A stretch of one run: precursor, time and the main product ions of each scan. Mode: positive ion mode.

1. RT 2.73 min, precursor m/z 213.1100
62.9555 (3)
105.0872 (6)
111.1394 (5)
135.0864 (5)
139.0688 (13)
147.1030 (3)
149.1717 (2)
151.1530 (6)
153.1560 (16)
154.1117 (4)
155.0716 (11)
167.1955 (14)
171.1367 (10)
176.1610 (3)
177.2243 (26)
179.1325 (2)
185.1732 (25)
189.0320 (4)
193.1885 (4)
195.0904 (100)

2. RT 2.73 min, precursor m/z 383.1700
121.0622 (37)
123.0416 (100)
128.9534 (22)
137.0573 (82)
164.0810 (17)
179.0682 (18)
181.0836 (32)
183.0630 (15)
193.0840 (27)
195.0993 (19)
197.0787 (16)
209.0787 (27)
211.0949 (14)
223.0940 (22)
237.1100 (29)
251.1255 (29)
253.1048 (56)
253.1408 (16)
267.1206 (18)
295.1518 (50)
301.1017 (18)
301.1763 (28)

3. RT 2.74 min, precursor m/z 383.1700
121.0731 (13)
123.0350 (39)
137.0418 (51)
164.1470 (15)
179.0935 (18)
181.0949 (17)
193.1974 (15)
195.0940 (19)
223.2206 (12)
237.1209 (14)
251.1792 (24)
253.0961 (100)
265.1404 (12)
295.1609 (50)
301.1340 (36)
309.2160 (21)
311.2169 (13)
323.1062 (38)
325.2030 (16)
337.3102 (16)
347.2546 (13)
365.2739 (60)

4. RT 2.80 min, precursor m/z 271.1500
113.0165 (8)
123.0699 (17)
137.1237 (20)
139.1730 (12)
155.0548 (13)
169.1630 (9)
171.0637 (100)
181.0750 (8)
183.1300 (24)
189.0593 (20)
197.1179 (57)
205.0192 (6)
211.0977 (17)
213.2056 (10)
215.1401 (10)
225.2227 (45)
227.0834 (5)
229.2567 (10)
235.1451 (12)
239.1561 (18)
243.2726 (8)
253.2660 (80)

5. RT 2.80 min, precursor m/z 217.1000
216.0580 (1)
216.0757 (1)
216.0868 (1)
216.0958 (1)
216.1289 (100)
216.1535 (1)
216.1633 (1)
216.1731 (1)
216.1826 (1)
216.1919 (1)
216.2111 (1)
217.0496 (1)
217.1046 (49)
217.1304 (17)
217.1526 (1)
217.1645 (1)
217.1873 (1)

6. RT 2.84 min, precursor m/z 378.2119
85.0877 (17)
99.0468 (56)
109.1465 (21)
111.1135 (34)
113.0542 (32)
115.1461 (60)
123.0772 (24)
131.0972 (13)
141.0471 (19)
142.1127 (13)
157.1470 (38)
178.8096 (15)
183.1360 (14)
193.2259 (12)
248.1976 (42)
289.2889 (13)
318.3080 (24)
319.2201 (12)
343.2275 (26)
359.3267 (29)
360.3628 (100)
361.1884 (73)

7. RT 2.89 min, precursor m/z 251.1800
58.9471 (36)
101.0889 (5)
115.0778 (3)
117.0586 (100)
123.0690 (8)
135.1155 (12)
163.1762 (3)
175.1100 (88)
191.1044 (5)
193.1447 (21)
205.2329 (4)
209.1197 (9)
215.2316 (5)
233.1674 (48)

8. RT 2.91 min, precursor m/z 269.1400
109.0878 (11)
123.0384 (26)
125.1028 (5)
151.1746 (5)
153.1325 (5)
155.1833 (6)
165.2013 (5)
169.0582 (17)
181.1721 (31)
186.9550 (14)
191.2170 (10)
195.1388 (6)
197.1213 (4)
205.1985 (8)
207.1265 (5)
209.1347 (26)
211.1987 (12)
223.1220 (16)
227.2086 (5)
233.2235 (28)
237.1422 (6)
251.1480 (100)

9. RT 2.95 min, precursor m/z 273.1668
97.1260 (5)
112.0140 (7)
125.0150 (8)
131.0828 (11)
155.1390 (7)
163.1524 (12)
173.2077 (12)
176.8965 (6)
185.1773 (30)
191.1724 (7)
199.0751 (7)
201.2104 (8)
209.1114 (10)
215.1082 (26)
227.0910 (48)
229.1842 (23)
231.0798 (11)
237.1113 (15)
238.2360 (8)
245.0566 (23)
254.9836 (100)
256.2326 (53)

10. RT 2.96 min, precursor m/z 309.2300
59.0712 (11)
99.1358 (3)
101.0721 (4)
115.1439 (6)
117.0641 (83)
123.1499 (3)
175.0979 (100)
193.1403 (30)
233.1369 (36)
249.1546 (3)
251.1441 (30)
263.1933 (3)
273.2401 (3)
291.1490 (24)

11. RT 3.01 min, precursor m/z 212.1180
128.1687 (4)
155.9510 (13)
167.1924 (8)
176.1437 (14)
193.1826 (8)
194.1843 (100)

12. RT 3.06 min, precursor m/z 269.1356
111.0444 (3)
123.1402 (20)
148.9987 (3)
163.1768 (4)
165.1219 (4)
167.1172 (4)
169.1281 (10)
177.1581 (4)
181.1353 (13)
191.1424 (7)
193.1988 (4)
195.0202 (6)
197.1321 (5)
205.2255 (6)
207.1520 (3)
209.1375 (16)
211.1678 (8)
223.1941 (17)
227.1998 (8)
233.2089 (26)
237.1863 (11)
251.1588 (100)

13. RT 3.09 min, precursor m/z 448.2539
97.0344 (17)
99.0550 (15)
109.0785 (16)
111.0675 (11)
113.1198 (18)
115.0326 (19)
123.0821 (16)
125.0388 (9)
137.0426 (9)
141.1571 (16)
155.1362 (10)
157.1208 (17)
169.1259 (32)
187.1616 (8)
301.2032 (9)
318.2185 (41)
371.2241 (14)
385.3570 (12)
413.2856 (35)
429.2871 (13)
430.3246 (42)
431.2078 (100)

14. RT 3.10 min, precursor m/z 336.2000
97.1097 (7)
99.0943 (4)
113.0613 (5)
115.1022 (7)
123.1472 (10)
157.0697 (5)
164.1219 (4)
179.2031 (8)
201.0199 (6)
204.0525 (4)
211.0468 (4)
222.2234 (7)
248.2826 (5)
276.2809 (8)
278.3090 (4)
285.3141 (4)
294.3437 (5)
300.2567 (11)
301.2474 (9)
308.3287 (4)
318.2640 (100)
319.2397 (16)

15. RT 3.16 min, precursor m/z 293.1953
101.0776 (94)
123.0500 (11)
155.1085 (4)
159.1158 (8)
163.1779 (5)
165.1638 (4)
169.1790 (4)
177.1366 (5)
179.1747 (4)
205.1192 (6)
215.2122 (7)
217.1482 (18)
219.2511 (5)
233.2135 (16)
235.2338 (17)
239.2454 (7)
247.1834 (12)
248.1891 (5)
251.1581 (10)
257.1986 (19)
275.1911 (100)
276.1821 (7)

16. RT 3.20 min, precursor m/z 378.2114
85.0435 (28)
99.0376 (80)
101.0843 (26)
113.0072 (45)
115.1343 (48)
123.1600 (38)
124.9681 (14)
127.0623 (17)
137.1342 (16)
139.1837 (13)
141.0921 (50)
155.1488 (13)
157.0622 (47)
207.2624 (14)
231.1572 (27)
248.1319 (38)
290.1485 (29)
301.1670 (16)
332.3074 (17)
343.2794 (34)
360.3521 (65)
361.3030 (100)

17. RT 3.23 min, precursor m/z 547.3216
123.1306 (14)
211.1266 (14)
237.1788 (22)
311.2501 (50)
356.9963 (15)
359.1948 (14)
403.2196 (15)
417.3543 (74)
431.1983 (18)
449.1641 (26)
459.3872 (20)
473.2314 (15)
485.4766 (16)
487.1795 (40)
489.3381 (42)
511.4396 (24)
512.3301 (37)
528.8091 (52)
529.4314 (100)
530.2957 (86)
532.4040 (15)
538.6859 (22)

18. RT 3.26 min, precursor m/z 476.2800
99.0700 (6)
113.0366 (9)
123.0623 (11)
137.0968 (4)
139.1685 (4)
157.1030 (6)
169.1136 (5)
171.1082 (4)
181.0985 (7)
215.1532 (4)
329.2261 (4)
346.2457 (19)
399.2912 (10)
401.2874 (5)
413.3694 (3)
416.2585 (6)
425.2971 (4)
440.2758 (4)
441.3389 (19)
457.2927 (8)
458.3512 (22)
459.2529 (100)

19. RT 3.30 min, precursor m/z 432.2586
109.0950 (8)
123.0484 (8)
215.2275 (7)
245.0764 (9)
279.1237 (10)
303.3376 (8)
321.1466 (14)
329.3041 (6)
335.2017 (34)
345.3599 (12)
356.2600 (7)
371.2684 (8)
373.3449 (17)
375.1843 (10)
377.0424 (41)
387.4291 (11)
389.2490 (7)
391.3550 (7)
397.3279 (19)
414.4590 (10)
415.3191 (100)
416.2997 (91)

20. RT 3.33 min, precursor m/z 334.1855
101.0789 (44)
109.1225 (17)
113.0595 (24)
115.1340 (23)
123.0419 (29)
127.1355 (15)
131.1600 (8)
139.1499 (6)
141.1297 (10)
149.1146 (17)
155.1558 (8)
157.0520 (17)
167.1995 (11)
169.1527 (39)
171.1404 (23)
204.2190 (9)
243.2732 (6)
271.1437 (8)
274.0244 (9)
299.1593 (11)
316.2513 (50)
317.2426 (100)

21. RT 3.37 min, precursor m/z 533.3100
255.1991 (11)
305.1999 (7)
329.1905 (9)
343.1765 (12)
403.2859 (34)
413.2810 (13)
429.4032 (9)
433.2523 (9)
435.1611 (11)
445.1450 (14)
457.2845 (16)
459.2675 (8)
473.3004 (30)
475.3129 (14)
489.3103 (7)
497.6012 (11)
498.4177 (18)
501.3347 (10)
515.2435 (100)
516.2911 (44)
522.0161 (9)
524.8938 (56)

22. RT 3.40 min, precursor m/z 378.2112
85.0518 (23)
97.0664 (67)
101.1015 (33)
109.1261 (15)
111.0948 (50)
113.0441 (52)
115.0736 (62)
123.1207 (43)
125.0887 (19)
137.1097 (24)
139.1767 (14)
141.0967 (31)
142.0854 (16)
157.0725 (90)
191.2083 (14)
248.1530 (48)
332.3021 (14)
335.0030 (13)
343.2295 (35)
359.2832 (13)
360.3032 (100)
361.2297 (84)

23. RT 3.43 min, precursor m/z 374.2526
86.1057 (35)
109.0819 (3)
111.1298 (3)
113.1418 (30)
125.0671 (4)
146.1122 (61)
155.1670 (4)
157.1048 (3)
169.1868 (11)
187.2130 (7)
188.1945 (5)
239.2372 (3)
244.2129 (5)
297.2250 (11)
302.3346 (6)
311.2475 (3)
315.3462 (3)
328.3086 (3)
329.3024 (5)
339.3045 (14)
356.3009 (20)
357.2245 (100)

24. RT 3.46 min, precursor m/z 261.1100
109.1137 (5)
123.1400 (6)
149.1232 (8)
151.1933 (5)
159.1179 (6)
173.2228 (4)
175.1290 (4)
177.1562 (5)
185.1651 (5)
187.1490 (3)
198.1535 (4)
201.1736 (14)
203.1377 (19)
215.1487 (13)
217.1837 (8)
219.1340 (14)
225.1694 (7)
226.1458 (3)
233.2643 (22)
242.2819 (4)
243.1465 (100)
244.1440 (15)

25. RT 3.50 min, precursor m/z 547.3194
229.1896 (8)
237.2560 (10)
311.2555 (30)
313.3148 (9)
417.2531 (38)
427.3278 (9)
445.3101 (7)
447.3321 (7)
449.2087 (13)
459.1665 (13)
471.5263 (7)
473.5197 (9)
485.4093 (9)
487.2916 (18)
489.3091 (17)
501.3978 (10)
503.2812 (13)
511.4085 (13)
512.3877 (23)
515.2947 (15)
529.2529 (100)
530.2714 (46)

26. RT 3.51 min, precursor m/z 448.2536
97.0343 (16)
98.9621 (23)
109.1256 (18)
111.1131 (11)
113.0706 (15)
115.0828 (18)
123.0966 (16)
125.0547 (9)
141.0917 (12)
157.0539 (16)
169.0785 (34)
187.0592 (8)
204.0658 (10)
229.1673 (10)
301.0520 (9)
318.2460 (42)
371.2011 (14)
381.2957 (12)
413.2414 (29)
429.3226 (11)
430.4345 (46)
431.2398 (100)

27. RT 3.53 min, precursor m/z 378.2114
83.1152 (11)
85.0670 (17)
95.0138 (28)
99.0686 (73)
109.1078 (10)
123.0647 (49)
125.1337 (20)
131.1162 (16)
139.1330 (18)
141.0575 (51)
142.1732 (20)
157.1831 (56)
179.1559 (11)
191.2150 (11)
231.1647 (13)
248.1712 (51)
318.2726 (26)
327.2681 (16)
343.3330 (15)
359.3369 (20)
360.3991 (100)
361.2508 (100)

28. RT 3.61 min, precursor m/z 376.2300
97.0833 (16)
99.0561 (35)
109.0819 (7)
111.1216 (11)
113.1076 (12)
114.9992 (10)
123.0349 (10)
125.1313 (6)
141.1812 (6)
153.1706 (4)
157.0218 (56)
159.1432 (5)
169.1290 (8)
171.1901 (6)
215.0430 (5)
299.2156 (6)
301.3149 (7)
313.2731 (6)
316.0662 (6)
341.1890 (44)
358.2546 (25)
359.1794 (100)

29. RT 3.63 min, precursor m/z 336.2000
97.0586 (8)
111.1086 (8)
115.1253 (15)
123.1243 (13)
131.0328 (8)
137.0761 (7)
139.0433 (7)
179.1993 (8)
180.0806 (5)
204.1860 (10)
218.2024 (9)
222.1621 (14)
260.3075 (6)
276.3475 (12)
278.1789 (7)
285.2195 (11)
290.2607 (7)
292.1307 (6)
301.1699 (15)
308.2791 (7)
318.2438 (100)
319.2074 (33)

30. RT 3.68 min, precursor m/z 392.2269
97.0230 (20)
99.0893 (31)
101.0885 (10)
111.0496 (14)
113.0956 (30)
115.1080 (17)
123.1342 (11)
127.0177 (13)
137.0251 (11)
141.1711 (10)
157.1033 (27)
171.1585 (12)
187.1157 (10)
262.1546 (11)
332.2687 (12)
341.2425 (13)
346.3542 (16)
356.3224 (11)
357.2320 (25)
373.3803 (15)
374.2826 (96)
375.1597 (100)

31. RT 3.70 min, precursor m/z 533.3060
123.1570 (9)
255.2061 (9)
269.2001 (10)
343.2690 (13)
403.2644 (41)
405.4825 (12)
419.3362 (10)
435.2406 (16)
445.3882 (18)
457.3864 (12)
471.4609 (13)
473.2486 (32)
475.3325 (26)
477.3462 (9)
487.5539 (12)
497.4272 (18)
498.3255 (39)
501.4510 (9)
514.4496 (9)
515.4141 (100)
516.2973 (64)
524.9066 (57)

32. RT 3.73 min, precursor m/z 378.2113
95.1146 (27)
97.0845 (55)
101.0778 (38)
111.1113 (37)
113.0847 (52)
115.1183 (67)
123.1011 (29)
125.1388 (11)
137.0917 (16)
141.0785 (40)
142.1742 (12)
153.1720 (9)
157.0971 (43)
159.1766 (14)
171.0546 (18)
231.1328 (10)
248.1615 (44)
318.3613 (16)
342.4230 (11)
343.1790 (12)
360.2509 (100)
361.2295 (52)

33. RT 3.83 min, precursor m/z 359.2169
125.0702 (10)
137.0472 (15)
191.1445 (14)
197.1425 (12)
199.1800 (12)
208.9695 (13)
225.2456 (12)
233.1022 (12)
271.2973 (22)
285.1178 (11)
295.2539 (14)
297.3296 (10)
299.1671 (15)
301.3268 (14)
313.3546 (12)
314.2342 (15)
315.1926 (11)
316.9195 (16)
323.3260 (16)
324.1912 (20)
341.2683 (100)
342.2225 (73)

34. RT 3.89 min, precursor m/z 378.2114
85.0450 (13)
95.0925 (15)
97.1304 (32)
99.1046 (65)
111.1355 (34)
113.0741 (33)
115.0579 (52)
117.1280 (14)
123.1493 (37)
141.1515 (30)
155.1139 (14)
157.0904 (32)
159.1769 (14)
191.1891 (18)
231.0676 (11)
248.1249 (59)
295.2101 (13)
318.2707 (10)
342.2721 (10)
343.2489 (23)
360.2923 (100)
361.2103 (59)

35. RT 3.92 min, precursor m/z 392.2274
97.0235 (27)
99.0452 (20)
101.0201 (9)
110.9922 (12)
113.0868 (25)
115.1528 (13)
123.0628 (14)
141.1305 (9)
153.0384 (9)
157.1062 (32)
169.0638 (8)
171.1793 (10)
187.2193 (8)
262.2118 (10)
280.2238 (10)
315.1735 (8)
329.3087 (9)
332.2936 (14)
336.9741 (8)
357.0060 (34)
374.2347 (82)
375.1783 (100)

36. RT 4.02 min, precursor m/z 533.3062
289.2003 (11)
343.2592 (11)
360.1917 (8)
401.1831 (13)
403.2317 (33)
413.2351 (10)
435.1875 (13)
445.2330 (13)
457.3606 (12)
459.0632 (15)
473.4397 (38)
475.3101 (16)
477.4300 (12)
487.4119 (10)
489.3635 (10)
497.3516 (18)
498.3185 (27)
514.5086 (9)
515.3877 (100)
516.4447 (58)
521.8475 (9)
524.8495 (48)

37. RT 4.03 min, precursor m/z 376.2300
97.0914 (12)
99.0555 (34)
101.0520 (6)
109.1314 (6)
111.0633 (6)
113.0973 (13)
125.1227 (8)
127.0956 (6)
137.1388 (3)
141.1762 (8)
157.0911 (48)
169.1529 (7)
171.1307 (4)
215.1610 (4)
246.1168 (4)
299.2488 (7)
301.0489 (4)
313.2261 (7)
316.3092 (5)
341.1568 (37)
358.3568 (29)
359.1997 (100)

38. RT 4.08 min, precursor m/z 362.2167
95.1292 (5)
97.1203 (17)
99.0297 (19)
111.1039 (7)
113.1127 (15)
115.0255 (8)
123.0909 (10)
137.1425 (3)
141.1337 (7)
157.1576 (14)
181.1288 (3)
232.1707 (11)
285.0896 (3)
287.2419 (5)
295.2552 (4)
302.2170 (6)
317.2041 (6)
326.2888 (6)
327.1107 (8)
343.2435 (4)
344.2744 (20)
345.1750 (100)

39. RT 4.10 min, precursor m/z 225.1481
109.0430 (5)
111.1171 (3)
113.1396 (3)
119.1499 (3)
123.1510 (9)
137.0343 (9)
143.0836 (4)
149.1538 (7)
153.1294 (4)
161.1009 (5)
163.1145 (4)
165.1823 (19)
169.1375 (4)
179.2025 (26)
181.1763 (2)
183.1160 (16)
189.1614 (14)
193.1351 (4)
197.2274 (9)
206.1968 (3)
207.1100 (100)
207.9064 (2)

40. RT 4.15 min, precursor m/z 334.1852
97.1154 (29)
101.1192 (24)
111.0893 (7)
113.1334 (26)
115.1161 (27)
123.1464 (17)
131.0767 (12)
139.1107 (6)
141.1874 (9)
149.0906 (26)
151.1743 (6)
157.1244 (17)
167.1529 (21)
169.1670 (24)
171.1557 (34)
187.1178 (9)
204.1127 (10)
242.7861 (16)
253.2293 (7)
299.2634 (22)
316.2648 (71)
317.2518 (100)

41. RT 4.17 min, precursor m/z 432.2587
99.0589 (7)
101.0987 (3)
109.1190 (3)
111.0556 (4)
113.0508 (9)
115.0702 (3)
123.0671 (5)
127.1190 (4)
157.1344 (4)
167.0384 (3)
171.0891 (4)
213.1797 (3)
302.2066 (8)
355.1421 (6)
357.1534 (3)
381.2235 (4)
387.3233 (3)
396.3020 (3)
397.2424 (13)
413.3249 (3)
414.2343 (12)
415.2562 (100)

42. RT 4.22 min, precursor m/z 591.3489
253.2272 (8)
347.2526 (13)
401.2947 (8)
403.2697 (11)
405.3707 (9)
417.1602 (11)
445.3779 (8)
460.4865 (9)
461.3190 (42)
471.2564 (10)
475.3077 (8)
477.1776 (8)
493.2077 (16)
503.3280 (13)
529.3231 (10)
531.2955 (29)
533.4490 (22)
545.4550 (12)
547.2979 (9)
556.3860 (17)
573.3560 (100)
574.4182 (50)

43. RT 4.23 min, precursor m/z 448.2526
97.0889 (18)
99.1011 (30)
109.1306 (19)
111.1162 (13)
113.0519 (19)
115.1267 (25)
123.1353 (30)
141.0832 (20)
156.9968 (24)
169.0776 (44)
187.1589 (13)
204.1151 (18)
301.2314 (13)
318.2302 (66)
371.3344 (16)
381.3022 (16)
392.1695 (50)
397.2556 (17)
413.2259 (46)
429.3763 (14)
430.3470 (55)
431.1997 (100)

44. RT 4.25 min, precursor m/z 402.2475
123.1578 (11)
195.1081 (7)
211.0843 (7)
271.2075 (5)
275.2344 (5)
279.1415 (5)
305.1152 (4)
315.3165 (6)
326.2083 (6)
329.2006 (15)
340.2207 (5)
343.2550 (11)
345.2896 (8)
347.3256 (11)
357.2584 (13)
359.2124 (12)
361.3253 (6)
367.3607 (14)
368.2864 (8)
375.3152 (8)
385.2244 (100)
386.2585 (61)

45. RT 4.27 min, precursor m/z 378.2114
95.1257 (19)
99.1158 (56)
101.1374 (24)
109.1271 (11)
113.1181 (45)
115.1511 (54)
123.0973 (31)
125.0610 (13)
137.0972 (12)
141.0683 (28)
155.1703 (12)
157.1646 (34)
159.1827 (15)
171.1342 (16)
231.2264 (9)
248.1590 (53)
287.1318 (13)
315.1309 (16)
318.3586 (16)
343.2901 (18)
360.1778 (100)
361.2182 (63)

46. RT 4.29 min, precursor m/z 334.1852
97.1160 (35)
113.1046 (35)
127.1556 (7)
141.1833 (11)
149.1494 (23)
153.1898 (9)
155.1953 (8)
157.1126 (29)
164.1735 (9)
165.1394 (7)
169.1607 (27)
171.1071 (33)
173.1695 (10)
180.2335 (11)
183.0984 (8)
204.1661 (12)
229.2770 (9)
274.2112 (18)
298.2646 (14)
299.2323 (25)
316.3327 (96)
317.2178 (100)

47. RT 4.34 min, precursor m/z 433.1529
123.1322 (3)
193.1768 (3)
205.1923 (4)
213.2667 (4)
215.1577 (11)
223.0616 (7)
245.0718 (10)
271.3124 (10)
279.1141 (26)
302.2624 (4)
321.0390 (25)
335.2010 (74)
345.2513 (5)
373.3376 (5)
375.3235 (4)
377.1342 (100)
378.1411 (3)
389.4243 (4)
397.2350 (7)
414.3203 (6)
415.3001 (42)
416.3487 (29)

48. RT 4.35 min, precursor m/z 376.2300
95.1304 (6)
97.0317 (13)
99.0249 (41)
101.0572 (5)
109.0535 (7)
111.1426 (9)
113.0445 (11)
115.0555 (7)
123.1028 (9)
125.0964 (5)
141.1122 (5)
157.0588 (51)
169.1380 (6)
171.1622 (6)
215.0721 (7)
299.1842 (6)
301.3325 (4)
316.2137 (4)
341.2155 (46)
357.2639 (5)
358.3586 (26)
359.1953 (100)

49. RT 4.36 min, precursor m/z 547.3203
123.0613 (6)
237.1504 (8)
311.2892 (21)
341.1631 (11)
343.2387 (7)
359.1851 (7)
371.3083 (8)
417.3355 (36)
427.3118 (6)
447.3002 (9)
449.2700 (9)
459.3477 (11)
471.3623 (11)
473.4462 (8)
487.3896 (14)
489.4353 (10)
504.4987 (6)
511.2994 (7)
512.3070 (19)
515.2823 (27)
529.2672 (100)
530.3467 (52)

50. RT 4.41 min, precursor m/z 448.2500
97.0647 (5)
99.0438 (3)
101.0593 (2)
113.0595 (3)
115.0754 (3)
169.0861 (4)
259.0135 (3)
335.0444 (3)
336.0480 (3)
391.1070 (26)
392.1107 (100)

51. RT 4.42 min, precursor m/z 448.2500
97.0967 (3)
99.1151 (3)
113.1249 (3)
115.1228 (5)
123.0901 (2)
157.1452 (4)
169.1575 (5)
187.1353 (2)
204.1796 (2)
318.2150 (7)
388.3079 (2)
391.1898 (33)
392.1498 (100)
413.2950 (6)
429.4203 (3)
430.3815 (5)
431.3040 (20)

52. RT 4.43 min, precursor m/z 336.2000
85.0204 (7)
96.9870 (11)
101.1056 (14)
111.1285 (7)
115.0631 (9)
121.1394 (6)
123.1153 (22)
131.0701 (5)
141.1467 (7)
147.1796 (6)
157.1557 (6)
193.1513 (5)
201.2569 (6)
222.1494 (6)
276.1653 (15)
278.2525 (14)
285.1511 (5)
290.2869 (12)
300.2726 (7)
301.1445 (6)
318.1961 (100)
319.1770 (41)

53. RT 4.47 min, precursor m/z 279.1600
137.1302 (4)
139.1789 (3)
149.0930 (27)
165.1429 (5)
167.1771 (3)
183.0866 (2)
191.1462 (5)
201.2017 (3)
205.0471 (100)
219.2288 (6)
221.2427 (12)
223.1276 (2)
233.2252 (8)
235.1655 (4)
237.1837 (6)
243.2447 (16)
251.1058 (3)
261.2534 (64)

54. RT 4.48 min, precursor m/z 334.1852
99.1198 (40)
101.0481 (53)
109.0879 (34)
111.0874 (27)
113.1091 (49)
115.1354 (53)
123.1579 (12)
125.1488 (17)
131.0777 (22)
141.0852 (20)
149.1579 (15)
157.0815 (32)
167.1297 (13)
169.1209 (42)
171.2178 (23)
257.2829 (12)
271.2117 (24)
274.0853 (14)
292.2655 (16)
299.1747 (22)
316.2262 (88)
317.1491 (100)

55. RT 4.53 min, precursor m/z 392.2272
97.1185 (16)
99.0599 (29)
101.1222 (8)
111.0727 (13)
113.1123 (34)
115.0602 (16)
123.1093 (13)
124.9966 (13)
127.0515 (10)
139.1620 (8)
149.1634 (10)
157.1726 (28)
262.1886 (14)
280.2609 (11)
329.2293 (9)
332.3715 (11)
341.1650 (10)
356.2421 (11)
357.2237 (29)
373.3587 (17)
374.3194 (92)
375.2039 (100)

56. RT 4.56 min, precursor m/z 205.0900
104.0446 (5)
109.0918 (12)
111.1190 (13)
129.1408 (3)
133.1706 (16)
135.0860 (25)
145.1649 (19)
147.1466 (27)
149.0596 (100)
159.1113 (27)
163.1639 (20)
163.9229 (2)
177.1983 (50)
185.2357 (2)
186.1432 (2)
187.1563 (79)
188.2133 (4)

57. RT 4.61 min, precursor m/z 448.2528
97.0582 (15)
99.1180 (21)
109.1104 (16)
113.1050 (16)
115.0635 (18)
141.1314 (14)
155.1500 (10)
157.1169 (18)
169.0878 (37)
187.2420 (9)
204.1158 (9)
243.0016 (8)
318.2003 (41)
371.2265 (13)
381.1640 (10)
385.2946 (10)
388.2256 (8)
392.1588 (11)
413.3084 (33)
429.4180 (14)
430.3853 (45)
431.2146 (100)

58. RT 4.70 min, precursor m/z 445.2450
209.0582 (5)
255.1862 (5)
263.2453 (5)
269.1681 (7)
287.3055 (10)
299.0922 (5)
307.1727 (6)
315.2076 (8)
347.2037 (6)
352.2698 (5)
355.2086 (6)
357.2415 (15)
370.1758 (6)
385.1694 (14)
387.3257 (14)
399.2848 (11)
410.1742 (8)
427.2614 (100)
428.3695 (72)
429.1823 (20)
436.0406 (6)
436.8027 (16)

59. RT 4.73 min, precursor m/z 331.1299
83.0572 (9)
101.1404 (4)
113.1337 (2)
175.0329 (70)
181.1191 (7)
203.1975 (3)
227.0690 (11)
231.0500 (36)
253.1259 (4)
270.3165 (2)
271.2120 (4)
273.2608 (5)
275.0711 (100)
285.1719 (3)
295.1322 (4)
312.2425 (4)
313.2069 (24)
314.2042 (9)

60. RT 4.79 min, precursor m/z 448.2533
97.0368 (15)
99.0383 (20)
109.0311 (16)
111.0840 (15)
113.0315 (17)
115.0338 (23)
123.0755 (19)
125.0878 (11)
141.0980 (11)
153.1298 (9)
157.1532 (23)
169.0536 (42)
204.1810 (14)
318.1458 (54)
353.1851 (12)
391.1884 (19)
392.1587 (17)
397.2077 (11)
413.1902 (29)
429.3491 (27)
430.4048 (52)
431.2841 (100)

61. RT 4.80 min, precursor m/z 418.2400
97.1271 (11)
101.0691 (4)
109.1475 (5)
111.1222 (7)
113.1232 (9)
123.0596 (11)
141.1610 (4)
153.0544 (5)
157.1037 (10)
169.0991 (5)
181.1949 (3)
288.1175 (4)
341.2768 (13)
355.3400 (3)
358.1959 (4)
365.3288 (3)
367.2199 (6)
373.2820 (7)
383.2441 (21)
387.3525 (3)
400.3419 (18)
401.2166 (100)

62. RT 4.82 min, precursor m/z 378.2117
85.0692 (18)
98.9749 (64)
101.1410 (23)
111.0841 (33)
113.1453 (32)
115.1108 (47)
123.1419 (29)
125.1339 (9)
131.1115 (13)
137.1507 (17)
141.1627 (43)
142.1299 (22)
151.1668 (10)
155.1513 (19)
157.1536 (36)
203.2503 (8)
231.2117 (18)
248.2979 (57)
287.3023 (7)
334.2509 (7)
360.3008 (100)
361.2758 (74)

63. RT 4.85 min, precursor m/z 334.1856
97.1113 (34)
99.0537 (18)
101.1181 (30)
109.1230 (20)
113.1000 (14)
115.1462 (23)
125.1498 (14)
127.0174 (11)
149.0623 (19)
156.8967 (15)
167.0555 (16)
169.1165 (31)
171.0661 (31)
204.1705 (10)
267.2100 (6)
271.1983 (14)
274.2710 (9)
290.3106 (9)
298.1121 (12)
299.2357 (12)
316.2320 (58)
317.1643 (100)

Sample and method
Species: Homo sapiens
Instrument: LTQ Orbitrap Velos
Material: hepatocarcinoma cell line cells
Treatment: mock infection (no virus)
Extract: chloroform/methanol lipid phase (MPLEx)
Time: 8 h
Method: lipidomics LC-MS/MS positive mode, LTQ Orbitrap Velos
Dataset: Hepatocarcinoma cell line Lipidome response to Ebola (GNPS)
